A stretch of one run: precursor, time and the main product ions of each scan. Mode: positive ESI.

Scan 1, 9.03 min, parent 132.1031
86.096 (987), 90.014 (33), 111.019 (27), 129.047 (31), 132.104 (999)

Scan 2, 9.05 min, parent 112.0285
88.002 (109), 88.024 (109), 89.000 (102), 90.014 (109), 93.018 (105), 97.007 (210), 106.016 (305), 107.013 (263), 109.019 (182), 112.030 (999)

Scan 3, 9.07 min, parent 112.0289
79.021 (220), 88.024 (220), 93.020 (426), 97.009 (533), 99.019 (353), 100.017 (373), 101.084 (240), 102.028 (300), 106.015 (639), 112.027 (999)

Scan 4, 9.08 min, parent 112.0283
88.004 (244), 88.026 (166), 93.021 (235), 97.008 (195), 97.027 (179), 98.006 (154), 99.022 (248), 107.013 (264), 109.020 (374), 112.029 (999)

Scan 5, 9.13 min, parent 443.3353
202.107 (60), 289.913 (49), 297.037 (54), 340.229 (72), 361.205 (60), 384.189 (54), 425.092 (76), 441.210 (54), 441.248 (103), 443.336 (999)

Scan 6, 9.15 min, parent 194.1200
117.999 (59), 126.125 (75), 134.068 (43), 135.048 (197), 140.000 (83), 167.121 (107), 170.987 (61), 177.024 (104), 180.018 (72), 194.119 (999)

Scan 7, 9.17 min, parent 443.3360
149.134 (94), 232.045 (94), 264.970 (80), 331.059 (80), 355.910 (84), 356.268 (90), 399.765 (125), 425.260 (118), 439.667 (80), 443.336 (999)

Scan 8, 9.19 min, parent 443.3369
122.106 (98), 132.103 (96), 232.113 (76), 311.201 (71), 325.219 (76), 338.221 (85), 339.214 (82), 371.386 (90), 388.972 (106), 443.334 (999)

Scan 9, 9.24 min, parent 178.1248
119.049 (208), 131.002 (243), 148.078 (70), 149.019 (51), 149.103 (78), 178.125 (999)

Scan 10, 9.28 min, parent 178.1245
119.048 (94), 133.027 (141), 137.099 (72), 149.017 (138), 159.007 (105), 167.022 (58), 169.955 (116), 169.978 (54), 178.126 (999)

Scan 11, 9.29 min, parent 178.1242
91.056 (77), 119.049 (69), 143.984 (37), 149.015 (115), 153.909 (88), 155.968 (67), 165.978 (75), 166.802 (59), 166.902 (45), 178.126 (999)

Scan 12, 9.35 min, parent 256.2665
138.908 (104), 140.063 (90), 149.012 (194), 166.980 (137), 200.146 (124), 202.125 (120), 203.004 (87), 215.027 (120), 227.084 (97), 256.265 (999)

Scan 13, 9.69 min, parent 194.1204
99.058 (71), 123.053 (60), 131.006 (120), 135.005 (64), 135.045 (468), 164.981 (71), 167.023 (172), 167.119 (82), 177.020 (79), 194.120 (999)

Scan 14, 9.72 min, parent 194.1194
125.059 (100), 132.009 (132), 135.045 (272), 148.002 (148), 152.078 (100), 153.067 (76), 169.962 (92), 172.981 (76), 190.984 (88), 194.121 (999)

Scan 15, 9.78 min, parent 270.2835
82.947 (91), 132.993 (97), 134.993 (122), 191.100 (94), 193.992 (100), 227.878 (91), 228.236 (999), 229.241 (183), 247.087 (97), 270.283 (414)

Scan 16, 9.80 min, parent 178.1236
104.052 (87), 119.051 (175), 163.002 (72), 178.126 (999)

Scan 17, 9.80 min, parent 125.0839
84.042 (183), 84.959 (258), 85.062 (225), 96.045 (142), 96.079 (225), 110.977 (200), 115.965 (458), 116.973 (183), 120.983 (233), 125.080 (999)

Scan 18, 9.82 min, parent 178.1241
120.058 (68), 125.107 (54), 150.016 (73), 153.936 (68), 155.974 (93), 161.074 (68), 167.026 (154), 178.125 (999)

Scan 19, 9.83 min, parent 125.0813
102.969 (999)

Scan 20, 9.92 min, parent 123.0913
84.963 (641), 105.070 (283), 123.092 (999)

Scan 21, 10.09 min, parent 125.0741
81.051 (516), 92.949 (533), 96.044 (399), 115.967 (399), 116.975 (999)

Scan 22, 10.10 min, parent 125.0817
78.035 (218), 81.050 (255), 82.067 (233), 102.971 (180), 108.043 (233), 125.085 (999)

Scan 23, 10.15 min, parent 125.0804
78.033 (565), 80.047 (565), 84.963 (999), 96.046 (543), 102.973 (500), 116.970 (304)

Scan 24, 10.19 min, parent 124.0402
80.050 (84), 124.040 (999)

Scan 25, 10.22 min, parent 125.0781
81.032 (964), 84.959 (607), 120.950 (999)

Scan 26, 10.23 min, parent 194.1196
107.052 (109), 111.118 (88), 131.003 (49), 134.066 (46), 135.048 (106), 138.120 (81), 172.980 (120), 187.962 (67), 194.121 (999)

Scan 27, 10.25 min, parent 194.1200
135.044 (788), 150.057 (80), 152.084 (76), 152.935 (98), 154.071 (145), 167.029 (109), 180.013 (87), 184.989 (87), 190.990 (98), 194.119 (999)

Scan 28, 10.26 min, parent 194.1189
117.089 (87), 121.000 (73), 131.978 (79), 135.045 (286), 149.977 (65), 152.120 (73), 153.102 (54), 172.970 (57), 191.117 (93), 194.121 (999)

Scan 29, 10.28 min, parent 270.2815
85.102 (37), 134.983 (33), 135.006 (107), 166.985 (37), 173.988 (33), 176.066 (31), 201.937 (36), 208.050 (67), 245.184 (37), 270.282 (999)

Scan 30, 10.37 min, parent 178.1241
101.095 (63), 119.051 (47), 123.091 (51), 135.927 (125), 137.068 (47), 141.958 (46), 149.008 (47), 163.067 (44), 172.982 (49), 178.126 (999)

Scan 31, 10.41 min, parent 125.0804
79.946 (456), 84.959 (434), 106.030 (521), 113.025 (651), 115.966 (999), 118.965 (500)

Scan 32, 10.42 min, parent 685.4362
184.077 (93), 296.112 (83), 377.170 (93), 468.711 (93), 559.751 (106), 641.341 (116), 643.425 (93), 647.168 (86), 683.503 (99), 685.435 (999)

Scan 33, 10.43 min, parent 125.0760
96.041 (165), 125.073 (999)

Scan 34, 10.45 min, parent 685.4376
144.068 (45), 166.063 (47), 299.099 (55), 310.836 (43), 412.028 (55), 468.922 (64), 510.835 (49), 612.376 (47), 666.445 (72), 685.435 (999)

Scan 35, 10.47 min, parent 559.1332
145.087 (46), 215.177 (72), 223.059 (59), 225.060 (55), 262.969 (50), 299.077 (59), 301.061 (111), 357.030 (54), 357.071 (90), 559.131 (999)

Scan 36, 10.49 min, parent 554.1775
223.067 (999), 224.068 (197), 225.045 (452), 281.048 (211), 297.082 (322), 299.062 (546), 355.074 (779), 357.073 (269), 371.102 (842), 373.109 (255)

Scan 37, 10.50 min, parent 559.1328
225.067 (84), 228.043 (102), 247.945 (55), 297.079 (57), 298.991 (57), 356.073 (82), 371.102 (88), 373.108 (151), 428.331 (55), 559.130 (999)

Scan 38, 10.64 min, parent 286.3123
154.936 (100), 216.927 (96), 217.108 (122), 243.879 (187), 254.952 (82), 263.888 (104), 273.278 (113), 274.106 (104), 281.901 (235), 284.299 (999)

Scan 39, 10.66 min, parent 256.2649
83.084 (103), 123.118 (95), 142.921 (103), 150.066 (115), 153.126 (78), 230.091 (90), 237.142 (95), 245.173 (107), 251.043 (82), 256.268 (999)

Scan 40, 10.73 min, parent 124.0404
115.962 (19), 124.040 (999)

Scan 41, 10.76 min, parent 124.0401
116.969 (23), 124.040 (999)

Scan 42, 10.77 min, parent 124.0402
83.060 (39), 96.048 (27), 105.066 (23), 112.032 (33), 115.965 (31), 119.954 (31), 124.041 (999)

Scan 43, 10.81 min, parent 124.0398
83.060 (42), 107.062 (44), 115.966 (21), 124.041 (999)

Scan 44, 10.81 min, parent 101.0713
98.004 (344), 101.070 (999)

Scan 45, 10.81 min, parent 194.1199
89.054 (111), 91.963 (55), 125.124 (80), 135.041 (271), 153.951 (96), 168.969 (99), 177.021 (34), 194.121 (999)

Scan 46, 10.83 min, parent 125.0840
83.061 (735), 84.959 (999), 96.043 (353), 102.972 (353), 115.963 (470)

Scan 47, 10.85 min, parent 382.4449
134.990 (102), 135.008 (68), 176.986 (97), 177.008 (91), 264.280 (97), 335.148 (65), 338.355 (74), 357.195 (65), 359.186 (65), 382.446 (999)

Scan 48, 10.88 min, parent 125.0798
80.046 (817), 83.064 (726), 84.064 (847), 93.059 (999), 97.077 (787)

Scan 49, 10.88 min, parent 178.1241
119.053 (206), 135.926 (66), 149.074 (34), 172.955 (38), 178.125 (999)

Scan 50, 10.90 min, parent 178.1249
119.052 (175), 132.103 (73), 153.947 (34), 178.124 (999)

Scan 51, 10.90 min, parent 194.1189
133.103 (124), 135.045 (488), 135.134 (46), 151.089 (81), 194.120 (999)

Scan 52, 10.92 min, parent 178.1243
91.055 (179), 119.048 (183), 120.051 (56), 135.092 (56), 151.085 (40), 155.932 (46), 162.117 (44), 178.127 (999)

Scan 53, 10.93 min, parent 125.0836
80.049 (251), 84.042 (91), 84.056 (114), 111.934 (123), 115.964 (287), 116.971 (169), 125.085 (999)

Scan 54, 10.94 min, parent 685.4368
126.054 (23), 187.114 (28), 277.154 (24), 346.790 (25), 363.210 (25), 525.706 (22), 548.913 (25), 552.723 (23), 665.472 (52), 685.436 (999)

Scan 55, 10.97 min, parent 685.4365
117.090 (23), 230.982 (21), 295.232 (27), 297.086 (21), 419.017 (26), 461.963 (28), 567.288 (22), 665.413 (22), 683.253 (24), 685.436 (999)

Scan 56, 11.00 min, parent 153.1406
94.902 (87), 99.092 (71), 111.092 (81), 127.038 (48), 129.016 (116), 131.952 (61), 153.140 (999)

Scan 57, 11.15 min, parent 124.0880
78.033 (26), 80.049 (44), 80.116 (9), 115.949 (19), 116.975 (26), 124.088 (999)

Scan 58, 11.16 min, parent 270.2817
98.016 (58), 111.119 (66), 115.961 (77), 121.106 (64), 133.975 (62), 167.975 (75), 228.232 (66), 231.286 (50), 238.250 (44), 270.283 (999)

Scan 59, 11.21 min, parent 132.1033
86.096 (997), 87.098 (52), 97.011 (64), 111.019 (26), 116.971 (20), 126.966 (24), 130.084 (23), 132.103 (999)

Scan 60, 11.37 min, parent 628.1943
223.065 (367), 225.045 (435), 267.000 (187), 285.012 (495), 299.065 (396), 355.071 (999), 356.070 (290), 371.100 (922), 372.103 (419), 445.121 (282)

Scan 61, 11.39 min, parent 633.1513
223.065 (78), 298.089 (71), 300.071 (60), 317.063 (76), 355.072 (61), 357.074 (135), 371.105 (69), 372.116 (61), 373.101 (156), 633.152 (999)

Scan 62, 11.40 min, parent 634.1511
224.068 (99), 285.010 (160), 288.008 (108), 357.069 (140), 358.065 (277), 373.101 (166), 449.109 (99), 631.443 (108), 631.486 (122), 634.152 (999)

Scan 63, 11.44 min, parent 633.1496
225.048 (124), 285.010 (160), 299.066 (166), 301.061 (105), 355.073 (122), 356.073 (166), 357.072 (183), 373.102 (350), 447.120 (185), 633.151 (999)

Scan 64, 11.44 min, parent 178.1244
119.051 (230), 120.055 (60), 135.926 (71), 138.110 (54), 155.927 (88), 162.094 (83), 171.954 (54), 178.126 (999)

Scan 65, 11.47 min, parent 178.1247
119.050 (34), 137.069 (62), 178.125 (999)

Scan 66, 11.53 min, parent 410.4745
80.947 (24), 124.997 (17), 189.023 (19), 214.252 (17), 242.286 (26), 243.114 (18), 278.924 (21), 304.915 (20), 400.220 (21), 410.472 (999)

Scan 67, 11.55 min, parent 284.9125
111.123 (467), 207.893 (435), 228.896 (999), 240.873 (532), 243.892 (580), 251.920 (644), 261.901 (725), 279.898 (451), 281.907 (548), 283.164 (500)

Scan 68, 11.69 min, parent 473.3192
249.067 (154), 296.065 (108), 305.130 (387), 306.140 (154), 361.193 (999), 362.203 (210), 417.252 (253), 427.765 (125), 471.330 (137), 473.316 (845)

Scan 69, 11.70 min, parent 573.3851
101.071 (999), 102.075 (182), 135.006 (75), 157.101 (64), 163.041 (61), 242.928 (68), 298.971 (57), 339.135 (57), 462.743 (64), 546.402 (84)

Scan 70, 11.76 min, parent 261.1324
80.949 (105), 120.956 (109), 131.084 (164), 176.082 (139), 228.896 (122), 244.008 (143), 246.962 (105), 254.929 (122), 255.011 (101), 261.134 (999)

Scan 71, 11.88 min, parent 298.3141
80.946 (56), 95.087 (48), 163.006 (35), 184.890 (138), 187.011 (40), 233.904 (74), 236.082 (32), 251.906 (42), 252.880 (58), 298.311 (999)

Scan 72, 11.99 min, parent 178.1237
119.035 (72), 126.969 (75), 135.160 (42), 146.079 (100), 153.067 (63), 160.073 (78), 178.125 (999)

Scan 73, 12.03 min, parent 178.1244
91.054 (81), 109.079 (90), 116.973 (74), 134.053 (59), 135.909 (65), 135.928 (50), 163.095 (53), 172.952 (59), 178.125 (999)

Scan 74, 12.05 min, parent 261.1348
165.090 (93), 186.051 (93), 194.012 (72), 194.967 (90), 195.884 (57), 217.079 (68), 218.148 (57), 233.907 (115), 234.868 (119), 261.132 (999)

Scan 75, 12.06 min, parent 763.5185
101.070 (999), 102.073 (95), 184.074 (451), 645.046 (52), 759.578 (76), 760.476 (59), 760.571 (160), 761.281 (66), 761.563 (82), 763.508 (107)

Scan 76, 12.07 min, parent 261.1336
80.945 (144), 138.111 (260), 149.060 (121), 150.077 (102), 161.031 (102), 237.900 (79), 238.856 (98), 243.901 (158), 256.890 (112), 261.131 (999)

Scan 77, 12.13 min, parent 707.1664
224.063 (53), 300.069 (64), 357.067 (73), 360.026 (74), 371.099 (86), 372.110 (68), 373.101 (80), 447.121 (58), 705.471 (59), 707.167 (999)

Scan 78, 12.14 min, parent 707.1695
223.068 (103), 356.077 (86), 357.073 (106), 371.105 (94), 373.100 (136), 374.102 (92), 431.093 (69), 445.124 (81), 447.117 (82), 707.170 (999)

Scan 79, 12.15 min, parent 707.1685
223.059 (59), 299.069 (65), 355.075 (84), 356.074 (57), 357.067 (56), 371.106 (87), 373.100 (96), 431.094 (57), 663.457 (65), 707.168 (999)

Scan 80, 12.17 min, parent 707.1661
223.070 (57), 313.269 (89), 355.079 (70), 371.103 (69), 372.105 (61), 373.104 (57), 431.087 (73), 445.122 (61), 447.123 (119), 707.168 (999)

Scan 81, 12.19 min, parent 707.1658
223.066 (91), 225.044 (62), 299.064 (94), 301.064 (62), 356.068 (89), 373.103 (57), 374.100 (65), 447.134 (69), 704.205 (71), 707.169 (999)

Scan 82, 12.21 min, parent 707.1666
127.061 (58), 167.060 (59), 301.054 (58), 313.280 (113), 371.110 (77), 372.108 (102), 446.101 (76), 447.107 (85), 448.122 (81), 707.167 (999)

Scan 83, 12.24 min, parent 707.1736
101.101 (96), 223.070 (178), 301.061 (149), 313.271 (130), 357.068 (110), 371.115 (133), 373.110 (112), 466.322 (101), 704.820 (101), 707.168 (999)

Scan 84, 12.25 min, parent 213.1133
130.087 (179), 169.936 (82), 174.958 (116), 213.114 (999)

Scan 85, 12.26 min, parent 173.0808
130.062 (278), 131.045 (86), 151.086 (93), 151.938 (89), 173.081 (999)

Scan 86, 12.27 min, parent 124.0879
123.059 (38), 123.093 (200), 123.836 (6), 123.937 (17), 123.963 (29), 124.003 (16), 124.040 (311), 124.088 (999)

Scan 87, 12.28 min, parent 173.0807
130.061 (134), 133.931 (145), 148.945 (95), 151.940 (60), 167.872 (180), 173.081 (999)

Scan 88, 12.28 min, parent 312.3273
83.018 (91), 171.084 (78), 183.098 (101), 199.119 (104), 242.950 (110), 247.234 (75), 292.100 (91), 310.186 (75), 310.314 (78), 312.330 (999)

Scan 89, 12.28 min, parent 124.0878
123.057 (17), 123.092 (251), 124.041 (405), 124.087 (999)

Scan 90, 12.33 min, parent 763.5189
101.071 (999), 136.081 (50), 137.107 (52), 184.076 (567), 313.267 (50), 459.237 (50), 614.910 (53), 744.674 (57), 759.565 (101), 760.587 (170)

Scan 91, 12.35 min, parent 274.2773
106.088 (83), 134.025 (124), 150.077 (116), 184.955 (95), 190.054 (79), 203.118 (91), 233.147 (195), 240.861 (100), 243.019 (87), 274.278 (999)

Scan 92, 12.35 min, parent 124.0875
96.048 (14), 124.087 (999)

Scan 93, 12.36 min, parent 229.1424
91.979 (59), 159.945 (70), 163.971 (73), 182.896 (53), 184.893 (220), 186.039 (62), 186.984 (73), 190.105 (59), 197.092 (55), 229.143 (999)

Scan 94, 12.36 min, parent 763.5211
101.071 (999), 102.071 (93), 184.075 (350), 187.083 (46), 284.814 (90), 457.234 (106), 619.608 (44), 760.281 (43), 760.565 (60), 763.513 (85)

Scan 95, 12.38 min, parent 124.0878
83.060 (11), 124.088 (999)

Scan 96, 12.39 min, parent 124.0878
106.074 (17), 124.088 (999)

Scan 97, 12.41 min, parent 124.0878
80.047 (9), 83.061 (14), 116.143 (5), 124.088 (999)

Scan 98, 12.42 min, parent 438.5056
141.049 (22), 184.873 (22), 242.282 (21), 250.092 (22), 277.158 (25), 353.756 (23), 353.824 (24), 433.287 (23), 436.299 (28), 438.502 (999)

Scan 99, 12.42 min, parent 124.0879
84.044 (33), 107.052 (12), 107.066 (11), 124.088 (999)

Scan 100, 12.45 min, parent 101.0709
97.998 (36), 101.071 (999)

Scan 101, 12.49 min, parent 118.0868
76.931 (161), 94.941 (55), 118.088 (999)

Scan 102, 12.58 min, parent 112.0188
78.995 (224), 88.004 (455), 97.009 (999), 98.008 (393), 100.010 (404), 102.955 (326), 106.016 (814), 107.013 (185), 109.020 (662), 112.020 (191)

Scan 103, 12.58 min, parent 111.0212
78.998 (83), 88.004 (263), 97.010 (999), 98.007 (240), 101.011 (102), 105.982 (142), 106.017 (535), 107.014 (150), 109.024 (165), 111.020 (94)

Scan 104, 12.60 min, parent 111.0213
80.994 (289), 83.059 (344), 88.007 (411), 91.008 (289), 97.010 (277), 98.005 (200), 106.013 (599), 107.013 (377), 109.021 (999), 111.020 (366)

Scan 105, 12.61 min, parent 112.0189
88.001 (531), 89.002 (728), 97.010 (999), 99.007 (531), 100.011 (229), 106.015 (728), 107.013 (385), 109.022 (250), 109.105 (333), 110.016 (312)

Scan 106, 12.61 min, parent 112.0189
83.996 (165), 88.005 (438), 97.011 (999), 98.008 (608), 100.012 (226), 101.013 (71), 106.013 (372), 107.009 (231), 109.018 (278), 110.016 (273)

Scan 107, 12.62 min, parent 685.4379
184.894 (60), 267.064 (60), 383.936 (73), 520.577 (62), 546.649 (60), 549.444 (78), 641.471 (67), 672.519 (60), 682.588 (60), 685.434 (999)

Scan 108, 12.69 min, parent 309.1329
97.100 (98), 116.961 (80), 117.959 (83), 168.038 (74), 190.900 (101), 199.073 (80), 242.853 (77), 263.231 (71), 265.253 (65), 309.133 (999)

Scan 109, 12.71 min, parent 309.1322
138.070 (106), 172.034 (102), 175.039 (106), 176.060 (116), 237.113 (92), 239.909 (97), 255.112 (111), 291.952 (92), 307.276 (171), 309.133 (999)

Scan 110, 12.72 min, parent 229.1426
119.975 (46), 145.958 (85), 148.092 (45), 162.050 (67), 162.109 (64), 163.966 (102), 168.981 (42), 184.891 (130), 186.982 (43), 229.142 (999)

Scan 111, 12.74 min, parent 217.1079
80.946 (90), 84.893 (110), 133.928 (106), 135.927 (206), 158.968 (80), 174.957 (63), 175.036 (166), 176.958 (80), 193.967 (100), 217.106 (999)

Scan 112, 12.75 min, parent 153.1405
85.075 (57), 113.106 (36), 136.087 (47), 140.035 (52), 153.140 (999)

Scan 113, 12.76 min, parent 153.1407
94.067 (74), 137.082 (58), 153.139 (999)

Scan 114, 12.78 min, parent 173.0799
87.033 (132), 111.016 (76), 121.090 (104), 130.035 (80), 130.058 (204), 133.938 (108), 148.948 (120), 151.941 (96), 152.981 (88), 173.080 (999)

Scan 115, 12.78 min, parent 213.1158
99.094 (153), 130.085 (220), 131.090 (77), 145.048 (108), 171.095 (77), 173.093 (72), 213.117 (999)

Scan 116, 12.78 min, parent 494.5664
90.978 (66), 184.895 (38), 187.035 (32), 200.870 (31), 207.086 (37), 310.832 (36), 355.997 (31), 378.684 (37), 453.329 (57), 494.566 (999)

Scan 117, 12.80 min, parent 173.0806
104.992 (85), 116.147 (170), 132.083 (89), 133.928 (77), 146.075 (81), 155.003 (132), 156.078 (81), 173.080 (999)

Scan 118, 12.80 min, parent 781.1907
223.066 (86), 225.049 (94), 285.007 (124), 299.064 (145), 356.072 (147), 361.024 (86), 372.106 (162), 446.120 (103), 778.221 (104), 781.190 (999)

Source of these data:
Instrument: maXis
Run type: blank
Project: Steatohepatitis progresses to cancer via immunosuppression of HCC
